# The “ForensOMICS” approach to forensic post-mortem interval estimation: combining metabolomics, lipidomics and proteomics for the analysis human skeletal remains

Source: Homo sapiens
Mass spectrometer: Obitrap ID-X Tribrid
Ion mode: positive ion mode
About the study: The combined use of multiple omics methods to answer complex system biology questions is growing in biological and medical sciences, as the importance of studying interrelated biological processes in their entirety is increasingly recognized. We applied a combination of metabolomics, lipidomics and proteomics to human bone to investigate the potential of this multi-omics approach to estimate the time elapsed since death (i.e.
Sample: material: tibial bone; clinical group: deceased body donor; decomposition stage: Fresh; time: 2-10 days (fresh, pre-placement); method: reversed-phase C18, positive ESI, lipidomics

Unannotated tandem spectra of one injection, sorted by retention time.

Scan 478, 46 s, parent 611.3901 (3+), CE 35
173.4582|100 / 216.1601|11 / 231.9269|12 / 280.5958|11 / 289.8285|11 / 436.6638|11 / 544.9222|14 / 638.1234|13 / 643.1553|13 / 806.9741|12 / 887.6055|11 / 1132.9420|13 / 1270.1936|13 / 1517.1052|13

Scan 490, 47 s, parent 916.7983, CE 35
119.0730|56 / 137.9426|71 / 190.0393|88 / 199.2132|77 / 259.8364|100 / 624.1851|92

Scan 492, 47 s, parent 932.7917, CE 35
94.9531|49 / 102.1162|59 / 104.9129|54 / 121.8638|60 / 177.1126|82 / 192.8678|73 / 261.8577|97 / 292.8021|100 / 303.2939|84 / 322.1306|92 / 323.3762|93 / 326.6766|94 / 431.9164|88 / 838.0627|100

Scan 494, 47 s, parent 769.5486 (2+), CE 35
133.0861|100 / 173.4555|56 / 173.4652|46 / 177.1125|68 / 199.1261|21 / 221.1384|21 / 278.2600|12 / 341.3430|20 / 761.5383|20 / 769.5482|34 / 900.5497|13 / 1004.6218|17 / 1017.0009|13 / 1400.9392|13

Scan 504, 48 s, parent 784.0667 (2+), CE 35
147.3402|17 / 147.3488|23 / 147.3589|42 / 147.3698|23 / 173.4608|100 / 177.9400|13 / 238.5467|18 / 317.9233|13 / 350.1114|14 / 414.2861|13 / 435.0323|14 / 723.3030|14 / 1300.1499|15 / 1522.0612|21

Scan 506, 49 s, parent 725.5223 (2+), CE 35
133.0861|91 / 173.4550|100 / 173.4649|94 / 177.1125|68 / 221.1389|35 / 304.0240|19 / 341.2725|18 / 345.1378|17 / 542.4199|18 / 662.5499|19 / 891.3140|20 / 961.5997|25 / 1129.3501|22 / 1135.2009|20

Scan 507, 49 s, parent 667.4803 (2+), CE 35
133.0861|72 / 134.0896|12 / 173.4529|18 / 173.4623|100 / 177.1124|39 / 178.1157|13 / 392.4471|10 / 490.0338|12 / 541.2809|10 / 549.8618|11 / 669.4222|11 / 714.1575|13 / 989.8638|10 / 1084.8561|12

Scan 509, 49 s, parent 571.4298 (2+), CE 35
133.0861|100 / 164.9207|21 / 173.4585|69 / 177.1124|45 / 221.1389|21 / 221.6420|12 / 222.1419|13 / 232.9083|35 / 300.8952|20 / 368.8244|30 / 436.8109|15 / 504.8018|14 / 555.4374|21 / 563.9224|15

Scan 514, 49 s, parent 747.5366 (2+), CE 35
133.0861|98 / 134.0894|19 / 173.4575|100 / 177.1123|37 / 221.1386|11 / 221.6406|11 / 283.1753|11 / 341.3441|13 / 342.3463|15 / 731.5457|12 / 740.0281|21 / 749.5377|25 / 1006.6419|11 / 1302.9410|13

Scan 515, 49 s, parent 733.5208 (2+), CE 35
133.0860|39 / 172.0043|7 / 173.4576|100 / 177.1123|17 / 178.1148|9 / 255.9361|7 / 382.5663|7 / 735.0257|7 / 991.3217|8 / 1003.0552|8 / 1013.7587|7 / 1068.3563|7 / 1134.6741|7 / 1241.6085|8

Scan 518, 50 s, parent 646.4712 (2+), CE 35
117.0913|11 / 133.0861|89 / 134.0894|14 / 135.1019|10 / 173.4587|100 / 177.1125|55 / 178.1160|12 / 199.1260|13 / 221.1388|26 / 265.1657|10 / 313.3109|17 / 917.5648|12 / 1053.7579|10 / 1105.7343|11

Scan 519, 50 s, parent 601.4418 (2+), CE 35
117.0910|11 / 133.0861|100 / 134.0900|14 / 173.4552|49 / 173.4649|45 / 177.1126|42 / 221.1390|35 / 357.3378|11 / 416.2572|13 / 548.3376|11 / 593.4301|13 / 679.4125|13 / 914.1063|12 / 921.6868|13

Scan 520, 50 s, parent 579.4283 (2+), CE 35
131.0704|10 / 133.0861|100 / 134.0897|11 / 173.4614|65 / 177.1125|53 / 178.1162|11 / 216.2627|10 / 221.1387|22 / 221.6408|10 / 313.3108|19 / 724.4460|12 / 741.4705|10 / 768.4669|11 / 828.5211|10

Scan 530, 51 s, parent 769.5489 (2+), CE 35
133.0861|100 / 173.4603|63 / 177.1124|63 / 221.1390|37 / 243.1518|11 / 265.1657|10 / 309.1907|11 / 341.3425|18 / 353.2191|13 / 385.3710|10 / 761.5276|12 / 769.5475|18 / 1212.8741|10 / 1344.9583|10

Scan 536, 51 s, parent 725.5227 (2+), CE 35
133.0861|80 / 134.0894|13 / 173.4621|100 / 177.1123|42 / 199.1257|17 / 205.4434|11 / 221.1391|36 / 265.1647|12 / 280.0156|14 / 290.7130|11 / 717.5093|13 / 725.5204|15 / 806.1511|12 / 1244.0033|12

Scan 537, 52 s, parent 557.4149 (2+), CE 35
114.2783|11 / 117.0914|11 / 133.0860|96 / 134.0893|13 / 173.4576|100 / 177.1124|39 / 178.1154|14 / 217.0583|11 / 221.1393|23 / 229.5063|12 / 274.7995|14 / 290.8036|12 / 424.3600|13 / 428.7639|14

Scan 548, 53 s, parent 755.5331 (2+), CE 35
133.0862|67 / 145.8393|11 / 173.4557|100 / 173.4653|63 / 177.1123|30 / 210.5741|13 / 214.3191|12 / 310.5788|16 / 323.9820|14 / 527.0558|16 / 682.3749|14 / 1165.5165|16 / 1260.5352|14 / 1476.9484|15

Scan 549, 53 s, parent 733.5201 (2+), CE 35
133.0861|64 / 134.0894|19 / 165.5367|9 / 173.4571|100 / 173.4662|21 / 177.1123|22 / 178.1165|13 / 221.6413|14 / 336.1477|9 / 345.0954|11 / 515.1557|10 / 874.6748|9 / 934.6130|10 / 1349.5895|10

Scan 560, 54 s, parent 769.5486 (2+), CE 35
133.0861|100 / 173.4554|39 / 173.4649|33 / 175.0964|12 / 177.1124|54 / 199.1252|9 / 221.1389|30 / 283.1768|12 / 341.3422|12 / 385.3698|10 / 692.3530|9 / 769.5465|33 / 1092.6707|10 / 1344.9573|11

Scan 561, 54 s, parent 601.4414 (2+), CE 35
133.0860|89 / 134.0893|17 / 173.4605|100 / 177.1124|32 / 221.1392|11 / 272.6798|9 / 297.5084|10 / 313.3114|10 / 333.4628|10 / 534.0231|10 / 636.6818|9 / 724.4401|15 / 944.9838|11 / 1053.7634|12

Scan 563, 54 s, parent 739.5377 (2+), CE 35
133.0861|19 / 173.4614|100 / 185.4262|10 / 224.7776|14 / 392.0643|13 / 590.3937|11 / 603.6129|12 / 614.2136|13 / 698.2335|11 / 739.5384|11 / 788.7427|13 / 806.7529|11 / 816.1558|12 / 1433.0007|37

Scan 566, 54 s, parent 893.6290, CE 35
132.9487|59 / 167.9583|70 / 170.1381|53 / 255.1131|76 / 502.4180|76 / 539.4704|100 / 606.4392|76 / 687.4159|73 / 801.7629|88

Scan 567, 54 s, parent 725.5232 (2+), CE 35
133.0860|100 / 173.4530|12 / 173.4623|60 / 177.1124|59 / 199.1259|10 / 221.1384|20 / 309.1906|13 / 341.3427|18 / 353.2181|10 / 385.3700|10 / 397.2458|13 / 725.5209|18 / 960.5964|11 / 1212.8738|11

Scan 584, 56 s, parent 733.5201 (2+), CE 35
133.0861|100 / 134.0893|15 / 173.4539|26 / 173.4632|91 / 175.0962|18 / 177.1124|44 / 203.0220|14 / 224.5933|13 / 229.5299|13 / 589.4866|14 / 682.0242|16 / 726.0151|18 / 735.0234|28 / 1431.3398|15

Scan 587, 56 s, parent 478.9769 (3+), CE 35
133.0861|58 / 147.3404|15 / 147.3504|23 / 147.3598|44 / 147.3701|19 / 173.4609|100 / 177.1120|19 / 199.1250|17 / 221.1383|18 / 358.0116|17 / 800.7126|16 / 911.6570|19 / 1067.3961|16 / 1138.3247|15

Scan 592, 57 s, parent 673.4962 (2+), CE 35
133.0862|30 / 134.0896|9 / 173.4614|100 / 177.1121|18 / 242.2204|10 / 357.6913|11 / 460.2847|16 / 492.3223|9 / 507.2725|11 / 814.8086|11 / 835.5451|11 / 995.5372|11 / 1300.9329|30 / 1301.9366|33

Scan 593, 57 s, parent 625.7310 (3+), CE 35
173.4583|100 / 177.1126|21 / 204.6553|13 / 213.7869|15 / 221.0808|13 / 221.1390|14 / 346.9731|14 / 372.2083|14 / 412.5386|16 / 424.8678|15 / 521.8082|17 / 810.8242|15 / 877.4962|20 / 1357.9249|17

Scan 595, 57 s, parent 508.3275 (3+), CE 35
133.0860|49 / 160.0493|8 / 173.4616|100 / 177.1124|16 / 179.1482|10 / 221.0289|10 / 239.1496|15 / 253.1497|11 / 258.5918|11 / 278.8793|11 / 431.9314|9 / 491.4304|32 / 961.3352|11 / 1109.2715|10

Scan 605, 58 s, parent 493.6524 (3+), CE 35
133.0860|100 / 147.3422|30 / 147.3522|29 / 147.3617|56 / 147.3710|27 / 173.4565|99 / 173.4658|41 / 177.1124|33 / 221.1386|23 / 241.2166|25 / 308.0837|23 / 548.3896|22 / 1064.4746|25 / 1202.1121|23

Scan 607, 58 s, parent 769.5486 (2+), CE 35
133.0860|100 / 173.4610|84 / 177.1125|57 / 221.1384|19 / 243.1523|10 / 341.3431|10 / 385.3706|15 / 397.2443|8 / 761.0383|10 / 761.5388|10 / 769.5474|16 / 819.4947|8 / 1137.5781|8 / 1300.9454|8

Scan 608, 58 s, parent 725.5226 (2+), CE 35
133.0860|100 / 134.0897|18 / 173.4560|81 / 173.4659|41 / 177.1123|46 / 221.1395|23 / 341.3420|17 / 526.5475|12 / 591.8351|12 / 717.5122|17 / 718.0103|11 / 805.3318|12 / 828.5084|12 / 954.2313|14

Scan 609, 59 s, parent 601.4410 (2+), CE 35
117.0911|11 / 133.0861|100 / 134.0893|10 / 155.0994|8 / 173.4619|45 / 177.1124|42 / 178.1157|8 / 199.1255|11 / 221.1389|20 / 265.1650|9 / 283.1754|10 / 313.3113|12 / 357.3381|8 / 1009.7481|12

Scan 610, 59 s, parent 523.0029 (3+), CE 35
133.0860|33 / 147.1598|8 / 156.4825|8 / 173.4530|17 / 173.4623|100 / 177.1123|20 / 186.3147|7 / 194.4636|8 / 221.1386|21 / 264.3190|10 / 303.6189|8 / 314.6080|8 / 373.0347|8 / 429.3413|9

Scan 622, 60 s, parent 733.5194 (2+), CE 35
133.0860|63 / 173.4588|100 / 177.1126|30 / 199.1257|10 / 221.1384|16 / 314.3142|11 / 368.5103|11 / 428.5311|13 / 437.2812|10 / 773.5411|9 / 922.5361|11 / 1054.7485|10 / 1066.4418|10 / 1402.9060|11

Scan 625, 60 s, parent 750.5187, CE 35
86.8703|49 / 89.0596|100 / 110.9863|50 / 129.9487|51 / 133.0860|85 / 141.8818|56 / 192.8394|69 / 225.0458|78 / 287.1984|67 / 288.2902|74 / 391.3965|95 / 423.7388|80 / 621.5063|77 / 692.7362|94

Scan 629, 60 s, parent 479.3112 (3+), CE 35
133.0863|46 / 147.3425|18 / 147.3522|43 / 147.3631|41 / 147.3725|18 / 147.3826|16 / 173.4528|25 / 173.4621|100 / 177.1127|30 / 277.0635|19 / 281.7459|16 / 373.0088|17 / 503.8551|17 / 697.0361|16

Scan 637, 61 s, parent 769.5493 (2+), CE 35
133.0861|100 / 173.4527|11 / 173.4616|59 / 175.0967|8 / 177.1124|45 / 199.1260|8 / 221.1387|24 / 265.1649|8 / 283.1760|9 / 309.1919|9 / 341.3423|14 / 769.5482|26 / 1004.6305|8 / 1212.8807|9

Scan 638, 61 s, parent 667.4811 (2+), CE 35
133.0861|65 / 155.0990|9 / 173.4595|100 / 175.0974|9 / 177.1123|19 / 193.9303|9 / 200.3561|8 / 211.0826|9 / 238.8743|9 / 307.4781|11 / 456.4265|10 / 587.5983|9 / 1108.2380|10 / 1245.5212|10

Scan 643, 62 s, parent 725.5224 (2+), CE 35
133.0861|100 / 134.0894|25 / 173.4582|90 / 177.1124|43 / 178.1162|16 / 186.5665|9 / 194.7544|9 / 199.6273|11 / 221.1389|14 / 502.8172|12 / 607.2033|12 / 718.0134|25 / 727.0259|11 / 1126.8353|21

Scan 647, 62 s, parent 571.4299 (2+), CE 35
133.0861|100 / 134.0896|29 / 147.3426|23 / 147.3527|31 / 147.3625|39 / 147.3721|21 / 164.9209|21 / 173.4569|77 / 173.4662|25 / 177.1124|41 / 232.9083|42 / 300.8964|26 / 341.3419|21 / 368.8236|34

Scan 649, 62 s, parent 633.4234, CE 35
138.0373|29 / 235.2016|25 / 250.7369|25 / 265.8295|26 / 275.3243|33 / 294.1003|28 / 357.2449|30 / 380.1807|34 / 381.7872|26 / 522.1509|28 / 633.4161|100

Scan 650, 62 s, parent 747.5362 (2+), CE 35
133.0861|92 / 134.0896|16 / 173.4598|100 / 175.0968|15 / 177.1126|32 / 178.1159|13 / 221.1386|14 / 280.8701|11 / 385.3683|11 / 749.0398|13 / 749.5347|17 / 1170.8593|12 / 1201.4209|10 / 1486.2429|10

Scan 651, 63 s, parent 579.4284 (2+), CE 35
117.0911|18 / 133.0861|100 / 134.0897|13 / 173.4559|32 / 173.4651|14 / 177.1126|47 / 221.1392|28 / 283.1760|11 / 313.3105|10 / 450.7773|13 / 636.3937|10 / 697.4425|12 / 706.7200|10 / 828.5193|11

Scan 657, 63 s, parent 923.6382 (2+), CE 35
170.5503|9 / 173.4603|100 / 174.6532|9 / 177.1127|13 / 187.8503|10 / 198.8366|10 / 202.5045|10 / 255.6184|12 / 339.6283|12 / 351.9143|11 / 358.3891|11 / 448.6510|12 / 458.0135|12 / 577.7409|12

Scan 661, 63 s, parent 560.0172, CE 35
89.0599|97 / 115.8438|88 / 166.9386|94 / 200.2060|100 / 353.2874|86 / 449.4164|93

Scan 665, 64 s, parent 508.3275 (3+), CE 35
133.0861|96 / 140.4369|14 / 147.3433|27 / 147.3544|32 / 147.3633|40 / 147.3739|23 / 163.1638|18 / 173.4539|38 / 173.4632|100 / 177.1127|43 / 181.6509|16 / 199.1257|29 / 221.1387|31 / 491.4328|44

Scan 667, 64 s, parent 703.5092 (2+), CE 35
133.0860|68 / 152.8495|9 / 173.4572|100 / 173.4662|17 / 177.1124|36 / 221.1389|28 / 341.3428|17 / 533.9026|9 / 828.5181|11 / 960.5934|12 / 992.7426|9 / 1124.8245|13 / 1129.7601|11 / 1188.8597|12

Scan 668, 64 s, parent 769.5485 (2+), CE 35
133.0860|40 / 173.4604|100 / 177.1126|24 / 199.1254|12 / 221.1389|22 / 229.6524|7 / 345.7863|7 / 394.7357|7 / 436.7137|8 / 837.9329|9 / 866.5948|8 / 1213.8883|8 / 1389.1624|8 / 1428.2712|8

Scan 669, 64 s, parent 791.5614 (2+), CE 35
133.0861|74 / 173.4566|100 / 173.4659|35 / 177.1128|37 / 221.1389|21 / 341.3434|15 / 623.7198|14 / 635.9432|14 / 677.7846|17 / 770.7625|16 / 810.2668|14 / 898.9317|16 / 1420.2544|16 / 1477.0715|18

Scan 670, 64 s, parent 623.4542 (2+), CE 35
133.0860|62 / 173.4613|100 / 177.1125|34 / 221.1390|16 / 229.6512|9 / 283.1761|10 / 353.2163|8 / 355.5280|8 / 421.1857|9 / 504.1407|8 / 535.0541|8 / 638.3471|8 / 901.0444|9 / 965.7092|11

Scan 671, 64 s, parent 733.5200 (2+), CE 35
129.3564|5 / 129.9837|6 / 133.0860|46 / 140.5789|6 / 166.1978|6 / 173.4576|100 / 173.4670|16 / 177.1126|30 / 201.0862|7 / 279.3446|7 / 385.4867|8 / 391.4474|7 / 692.6420|9 / 1379.0176|9

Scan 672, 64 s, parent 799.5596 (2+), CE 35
133.0861|62 / 147.3356|15 / 147.3454|19 / 147.3551|46 / 147.3657|25 / 147.3743|25 / 171.6986|15 / 173.4579|100 / 177.1125|33 / 221.1391|17 / 238.7683|15 / 244.8690|17 / 494.2672|15 / 1355.1125|21

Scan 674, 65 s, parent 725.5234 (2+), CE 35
133.0861|100 / 173.4603|34 / 175.0967|9 / 177.1125|55 / 199.1256|14 / 221.1389|31 / 283.1761|11 / 341.3428|13 / 385.3695|11 / 717.0087|12 / 717.5115|13 / 725.5236|14 / 828.5184|9 / 1169.8556|9

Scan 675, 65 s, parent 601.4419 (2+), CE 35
117.0910|12 / 133.0860|100 / 134.0895|23 / 173.4539|15 / 173.4634|47 / 177.1125|47 / 221.1385|26 / 265.1642|10 / 283.1757|11 / 313.3120|13 / 357.3377|11 / 593.4301|9 / 921.6887|12 / 965.7174|12

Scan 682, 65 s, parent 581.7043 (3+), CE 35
156.1313|11 / 173.4625|100 / 177.1122|22 / 228.3655|10 / 251.6642|13 / 273.9686|12 / 349.7136|10 / 361.4080|11 / 380.9485|11 / 442.7426|11 / 471.6898|14 / 701.2502|13 / 704.0198|14 / 1248.0927|13

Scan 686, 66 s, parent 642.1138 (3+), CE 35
173.4575|100 / 173.4667|19 / 177.1126|27 / 234.0893|10 / 241.2174|13 / 400.2912|10 / 427.0625|10 / 429.2350|14 / 444.2261|12 / 714.2728|12 / 1144.4243|11 / 1250.6818|12 / 1504.1636|10 / 1638.2744|11

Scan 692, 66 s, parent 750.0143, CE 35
88.9521|30 / 89.0598|90 / 102.9618|33 / 122.0647|39 / 133.0862|100 / 153.9734|46 / 198.9903|54 / 303.2567|64 / 674.4406|75

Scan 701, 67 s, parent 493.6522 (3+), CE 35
133.0860|100 / 153.0681|17 / 173.4552|79 / 173.4650|68 / 177.1125|40 / 184.0585|14 / 199.1256|16 / 259.3683|18 / 288.9230|27 / 305.1367|17 / 745.2029|17 / 1069.2998|20 / 1217.2671|23

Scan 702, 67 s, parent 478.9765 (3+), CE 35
133.0860|52 / 147.3295|16 / 147.3385|23 / 147.3492|21 / 147.3588|40 / 147.3691|19 / 147.3779|18 / 173.4618|100 / 177.1122|28 / 221.1392|29 / 382.8102|16 / 434.7869|18 / 512.4996|16 / 745.9041|16

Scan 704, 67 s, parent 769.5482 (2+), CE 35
133.0861|100 / 173.4549|42 / 173.4646|49 / 177.1124|50 / 221.1388|25 / 285.3213|10 / 315.2668|9 / 341.3427|15 / 355.7937|9 / 719.0925|9 / 761.5336|15 / 769.5464|12 / 908.9813|10 / 1301.9359|11

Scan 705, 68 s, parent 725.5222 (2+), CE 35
133.0860|100 / 134.0896|12 / 173.4545|34 / 173.4641|54 / 177.1123|47 / 199.1255|10 / 221.1389|25 / 283.1756|11 / 354.1720|9 / 463.2645|9 / 658.8242|9 / 718.0126|11 / 1037.7699|10 / 1125.8225|10

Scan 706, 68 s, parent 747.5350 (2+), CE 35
133.0860|100 / 173.4548|72 / 173.4644|77 / 177.1124|54 / 221.1386|14 / 268.0092|14 / 386.3742|15 / 398.2484|14 / 570.6064|14 / 637.7850|15 / 640.2947|14 / 703.8121|14 / 802.1444|15 / 1308.9585|15

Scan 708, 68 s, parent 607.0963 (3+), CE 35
147.3304|15 / 147.3489|19 / 147.3589|52 / 147.3688|23 / 147.3780|15 / 173.4610|100 / 177.1124|26 / 221.1385|19 / 262.5502|19 / 320.1689|15 / 591.3573|28 / 1168.8521|21 / 1169.8470|24 / 1269.8154|15

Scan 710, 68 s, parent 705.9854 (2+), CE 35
127.2665|8 / 133.0860|19 / 149.2694|10 / 156.7845|10 / 173.4625|100 / 189.7376|10 / 258.1253|11 / 572.9330|14 / 582.2710|17 / 632.5127|19 / 1365.9072|24

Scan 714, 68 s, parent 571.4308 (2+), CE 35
133.0860|88 / 147.3525|45 / 147.3624|36 / 147.3821|21 / 164.9208|28 / 173.4628|100 / 177.1127|33 / 199.1254|33 / 221.1389|36 / 232.9090|29 / 300.8955|42 / 368.8237|51 / 373.2342|23 / 555.4402|22

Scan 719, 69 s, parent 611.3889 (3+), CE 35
173.4559|100 / 173.4654|56 / 177.1125|25 / 221.1381|20 / 328.9613|18 / 464.1968|22 / 604.2974|17 / 611.3930|20 / 733.9489|18 / 1468.3250|17 / 1491.7810|20 / 1495.4480|19 / 1578.3058|25 / 1751.2460|21

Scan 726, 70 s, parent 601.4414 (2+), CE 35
133.0861|100 / 133.0911|16 / 134.0894|19 / 147.3520|40 / 147.3624|40 / 147.3720|27 / 173.4623|85 / 177.1125|41 / 221.1387|18 / 262.9230|16 / 330.7477|16 / 417.2611|35 / 458.1212|17 / 1201.9102|17

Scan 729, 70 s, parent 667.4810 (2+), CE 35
133.0861|44 / 134.0896|18 / 173.4536|22 / 173.4629|100 / 177.1125|30 / 194.5351|12 / 204.9787|11 / 221.6416|14 / 285.9470|13 / 291.8791|12 / 354.6436|13 / 871.5342|12 / 1173.0022|12 / 1248.2080|12

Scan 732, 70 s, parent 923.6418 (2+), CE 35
151.5601|10 / 163.2755|11 / 166.8961|11 / 173.4586|100 / 175.5380|12 / 177.1120|13 / 237.5228|12 / 424.0703|14 / 514.0248|15 / 1600.6580|20 / 1661.3608|16

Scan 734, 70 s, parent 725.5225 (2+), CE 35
131.0706|13 / 133.0860|100 / 173.4548|35 / 173.4642|48 / 177.1126|69 / 221.1389|38 / 283.1765|14 / 342.3447|14 / 385.3695|17 / 386.3720|14 / 718.0153|16 / 741.7841|15 / 793.9395|15 / 1125.8370|14

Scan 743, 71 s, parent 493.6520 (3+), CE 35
133.0861|41 / 173.4529|22 / 173.4620|100 / 177.1128|18 / 186.9441|10 / 191.1486|10 / 193.2903|10 / 221.1391|28 / 310.1946|12 / 357.8035|11 / 573.0399|13 / 617.5353|13 / 884.8351|12 / 1114.8497|12

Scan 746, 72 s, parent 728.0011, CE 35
87.0449|26 / 89.0603|100 / 133.0870|63 / 238.8691|30 / 309.0872|25 / 396.7881|22

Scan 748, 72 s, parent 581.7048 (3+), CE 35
173.4546|61 / 173.4641|100 / 177.1123|49 / 180.7459|15 / 187.6342|14 / 221.1382|32 / 243.1523|21 / 250.7177|13 / 283.2643|17 / 286.0927|16 / 289.9434|15 / 410.3980|18 / 564.4147|14 / 895.9109|18

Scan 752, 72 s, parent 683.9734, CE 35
89.0598|98 / 113.0467|36 / 118.0962|34 / 133.0862|100 / 147.0047|40 / 147.0118|38 / 228.0508|36 / 250.0352|39 / 273.7748|35 / 313.0183|45 / 350.1085|35 / 362.0052|41

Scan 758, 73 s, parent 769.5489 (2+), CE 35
131.0706|10 / 133.0860|100 / 173.4559|49 / 173.4653|29 / 177.1124|65 / 199.1256|17 / 221.1388|32 / 229.6526|11 / 243.1519|14 / 341.3426|12 / 385.3690|15 / 769.5471|25 / 1136.6871|12 / 1180.7231|11

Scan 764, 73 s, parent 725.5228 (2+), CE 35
133.0860|100 / 173.4595|94 / 177.1124|62 / 199.1252|14 / 221.1388|33 / 309.1924|12 / 341.3435|16 / 713.7489|13 / 717.5073|12 / 725.5210|26 / 756.3940|12 / 916.5693|19 / 1081.8153|15 / 1213.8883|13

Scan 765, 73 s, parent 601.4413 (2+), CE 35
133.0860|67 / 141.1968|8 / 173.4592|100 / 177.1124|31 / 190.2970|8 / 203.4705|8 / 206.2518|7 / 221.1390|11 / 367.8560|8 / 502.6781|8 / 505.9943|7 / 525.3564|9 / 542.6825|9 / 941.7266|9

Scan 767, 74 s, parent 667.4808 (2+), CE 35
133.0861|61 / 134.2283|10 / 163.0077|8 / 165.7322|9 / 170.8360|9 / 173.4595|100 / 177.1125|29 / 221.1387|19 / 221.6409|10 / 272.9710|11 / 299.3932|9 / 364.5547|10 / 513.6970|11 / 1142.8256|12

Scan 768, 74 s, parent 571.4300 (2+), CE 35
133.0861|100 / 147.3457|19 / 147.3562|37 / 147.3658|21 / 147.3759|20 / 164.9209|20 / 173.4596|89 / 177.1126|40 / 221.1392|19 / 232.9084|22 / 300.8960|24 / 368.8235|17 / 373.2338|16 / 555.4393|25

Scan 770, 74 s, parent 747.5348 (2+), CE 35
133.0861|70 / 173.4544|65 / 173.4640|100 / 177.1125|35 / 221.1390|26 / 231.7953|15 / 264.7642|16 / 323.7112|15 / 335.8543|16 / 588.7310|17 / 716.5561|17 / 848.1705|18 / 924.9084|24 / 1293.4562|17

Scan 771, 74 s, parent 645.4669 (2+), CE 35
117.0911|8 / 133.0861|69 / 134.0894|15 / 173.4601|100 / 176.0698|10 / 177.1125|29 / 221.1389|16 / 284.3020|8 / 300.7024|9 / 325.9647|8 / 325.9890|8 / 328.8440|10 / 537.7994|9 / 975.8542|10

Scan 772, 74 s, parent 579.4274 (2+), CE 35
133.0860|30 / 173.4578|100 / 177.1126|13 / 249.1430|6 / 267.9619|7 / 299.2796|6 / 306.3165|6 / 313.6977|7 / 366.9606|7 / 370.4802|6 / 473.6968|7 / 674.6929|8 / 928.4897|7 / 1116.2501|8

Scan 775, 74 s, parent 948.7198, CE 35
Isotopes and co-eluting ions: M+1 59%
96.0039|27 / 108.1264|32 / 117.0913|35 / 133.0861|100 / 136.0045|37 / 177.1124|85 / 213.8882|47 / 315.2209|50 / 577.7766|58 / 932.6857|67

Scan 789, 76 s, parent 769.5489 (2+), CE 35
133.0860|100 / 173.4541|19 / 173.4635|54 / 177.1123|48 / 221.1387|28 / 309.1920|14 / 341.3434|13 / 353.2169|13 / 756.5504|12 / 761.5399|14 / 769.5480|29 / 780.7995|14 / 1092.6661|12 / 1344.9479|12

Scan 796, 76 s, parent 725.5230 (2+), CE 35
133.0861|75 / 173.4574|100 / 173.4668|19 / 177.1124|42 / 199.1262|12 / 221.1390|22 / 307.4561|10 / 341.3420|14 / 353.2190|11 / 477.8124|10 / 485.9578|11 / 640.5249|10 / 1124.8292|13 / 1449.5135|10

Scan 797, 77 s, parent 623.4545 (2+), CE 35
117.0912|16 / 133.0860|66 / 173.4549|85 / 173.4647|100 / 177.1127|39 / 179.0483|15 / 190.6997|17 / 281.7691|14 / 313.3092|16 / 368.5451|14 / 378.2413|14 / 510.1300|14 / 697.0253|13 / 1074.6050|14

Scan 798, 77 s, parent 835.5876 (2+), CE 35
173.4574|100 / 173.4668|19 / 177.1125|13 / 219.3751|8 / 224.7536|7 / 235.6375|7 / 314.9297|8 / 339.9573|10 / 421.9347|8 / 499.9022|8 / 687.0293|9 / 773.3965|10 / 907.8955|9 / 1588.1924|9

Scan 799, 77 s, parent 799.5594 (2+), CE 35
133.0860|86 / 147.3471|19 / 147.3570|49 / 147.3678|26 / 147.3761|16 / 173.4577|100 / 177.1123|42 / 199.1257|15 / 221.1388|26 / 313.3108|23 / 799.5596|34 / 976.7990|15 / 1081.9670|16 / 1192.5909|16

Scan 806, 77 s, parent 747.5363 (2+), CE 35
133.0860|100 / 134.0894|19 / 173.4543|39 / 173.4639|72 / 177.1124|55 / 199.1255|14 / 221.1391|22 / 221.6405|15 / 239.1494|10 / 309.1908|10 / 386.3738|10 / 417.0346|10 / 715.8298|10 / 740.0262|11

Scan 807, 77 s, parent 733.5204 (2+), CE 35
133.0859|100 / 134.0892|13 / 139.4839|10 / 163.9350|11 / 166.8811|10 / 168.8036|10 / 173.4553|76 / 173.4650|64 / 177.1122|55 / 177.4722|10 / 187.0517|11 / 219.1524|11 / 221.1383|28 / 270.7144|10

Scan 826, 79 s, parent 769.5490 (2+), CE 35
133.0861|100 / 173.4568|50 / 173.4663|16 / 177.1125|51 / 221.1388|36 / 251.6654|15 / 309.1912|10 / 341.3425|14 / 353.2174|12 / 385.3702|11 / 635.3954|11 / 769.5470|28 / 1124.8290|10 / 1300.9286|12
